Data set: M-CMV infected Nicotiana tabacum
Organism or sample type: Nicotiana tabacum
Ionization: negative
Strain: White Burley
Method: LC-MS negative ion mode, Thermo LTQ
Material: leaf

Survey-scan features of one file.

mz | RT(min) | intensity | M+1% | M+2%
336.7 | 3.12 | 4.4e2 | - | -
572.9 | 3.12 | 4.2e2 | - | -
501.2 | 3.12 | 4.2e2 | - | -
869.4 | 3.13 | 2.2e3 | 53 | 23
225.1 | 3.13 | 2.0e3 | - | -
214.1 | 3.13 | 1.5e3 | - | -
432.0 | 3.13 | 6.7e2 | - | -
291.0 | 3.13 | 5.5e2 | - | -
258.4 | 3.13 | 5.0e2 | - | -
370.9 | 3.13 | 4.1e2 | - | -
619.7 | 3.13 | 4.1e2 | - | -
207.0 | 3.14 | 2.1e3 | - | -
228.9 | 3.14 | 1.5e3 | - | -
450.1 | 3.14 | 6.4e2 | - | -
453.0 | 3.14 | 5.5e2 | - | -
398.1 | 3.14 | 4.4e2 | - | -
481.3 | 3.15 | 1.3e3 | - | -
82.2 | 3.15 | 4.3e2 | - | -
462.2 | 3.15 | 4.2e2 | - | -
359.3 | 3.16 | 1.0e3 | 25 | -
335.2 | 3.16 | 9.2e2 | - | -
632.1 | 3.16 | 8.2e2 | 52 | -
480.4 | 3.16 | 8.2e2 | - | -
425.2 | 3.16 | 6.8e2 | - | -
630.1 | 3.16 | 6.7e2 | - | -
393.1 | 3.16 | 6.3e2 | - | -
433.2 | 3.16 | 4.6e2 | - | -
777.9 | 3.16 | 3.0e3 | - | -
300.2 | 3.16 | 1.1e3 | - | -
315.1 | 3.16 | 8.2e2 | - | -
527.1 | 3.16 | 8.0e2 | - | -
558.1 | 3.16 | 7.4e2 | - | -
424.2 | 3.16 | 6.8e2 | - | -
673.4 | 3.16 | 6.6e2 | - | -
543.0 | 3.16 | 6.4e2 | - | -
674.3 | 3.16 | 5.9e2 | - | -
302.1 | 3.16 | 5.4e2 | - | -
88.3 | 3.17 | 3.7e3 | - | -
484.1 | 3.17 | 3.6e3 | - | -
289.7 | 3.17 | 3.5e3 | - | -
996.7 | 3.17 | 3.3e3 | - | -
777.2 | 3.17 | 3.0e3 | - | -
287.9 | 3.17 | 2.5e3 | - | -
756.1 | 3.17 | 2.0e3 | - | -
431.2 | 3.17 | 1.8e3 | - | -
750.1 | 3.17 | 1.7e3 | - | -
280.0 | 3.17 | 1.6e3 | - | -
555.9 | 3.17 | 1.6e3 | - | -
768.0 | 3.17 | 1.6e3 | 26 | -
305.0 | 3.17 | 1.5e3 | - | -
429.2 | 3.17 | 1.4e3 | - | -
314.0 | 3.17 | 1.3e3 | - | -
307.0 | 3.17 | 1.2e3 | - | -
939.4 | 3.17 | 1.2e3 | - | -
765.9 | 3.17 | 1.1e3 | 45 | -
422.1 | 3.17 | 1.0e3 | - | -
772.0 | 3.17 | 1.0e3 | - | -
430.2 | 3.17 | 1.0e3 | - | -
278.1 | 3.17 | 9.4e2 | - | -
289.0 | 3.17 | 9.1e2 | - | -
541.0 | 3.17 | 7.6e2 | - | -
528.0 | 3.17 | 7.3e2 | - | -
342.0 | 3.17 | 7.0e2 | - | -
525.0 | 3.17 | 6.3e2 | - | -
631.7 | 3.17 | 4.7e2 | - | -
521.2 | 3.17 | 4.4e2 | - | -
773.8 | 3.18 | 2.2e3 | - | -
468.6 | 3.18 | 1.7e3 | - | -
316.1 | 3.18 | 1.2e3 | - | -
529.1 | 3.18 | 8.6e2 | - | -
442.2 | 3.18 | 6.8e2 | - | -
709.4 | 3.18 | 6.3e2 | - | -
303.2 | 3.18 | 5.1e2 | - | -
531.0 | 3.18 | 4.7e2 | - | -
793.8 | 3.18 | 4.4e2 | - | -
410.2 | 3.18 | 4.2e2 | - | -
662.8 | 3.18 | 4.2e2 | - | -
779.0 | 3.19 | 2.6e3 | - | -
839.5 | 3.19 | 2.3e3 | 42 | -
555.6 | 3.19 | 7.1e2 | - | -
325.2 | 3.19 | 6.1e2 | - | -
473.4 | 3.19 | 5.3e2 | - | -
471.8 | 3.19 | 4.9e2 | - | -
725.4 | 3.20 | 1.2e3 | - | -
339.3 | 3.20 | 1.1e3 | - | -
311.2 | 3.20 | 9.7e2 | - | -
309.9 | 3.20 | 8.2e2 | - | -
656.1 | 3.20 | 6.8e2 | - | -
317.2 | 3.20 | 5.7e2 | - | -
640.3 | 3.20 | 4.4e2 | 62 | -
412.3 | 3.20 | 4.4e2 | - | -
456.9 | 3.21 | 1.1e3 | - | -
411.3 | 3.21 | 5.0e2 | - | -
229.1 | 3.21 | 3.3e3 | - | -
556.4 | 3.21 | 5.8e2 | - | -
160.2 | 3.22 | 6.7e2 | - | -
525.9 | 3.22 | 6.6e2 | - | -
82.2 | 3.22 | 5.5e2 | - | -
444.3 | 3.22 | 5.4e2 | - | -
390.3 | 3.22 | 4.9e2 | - | -
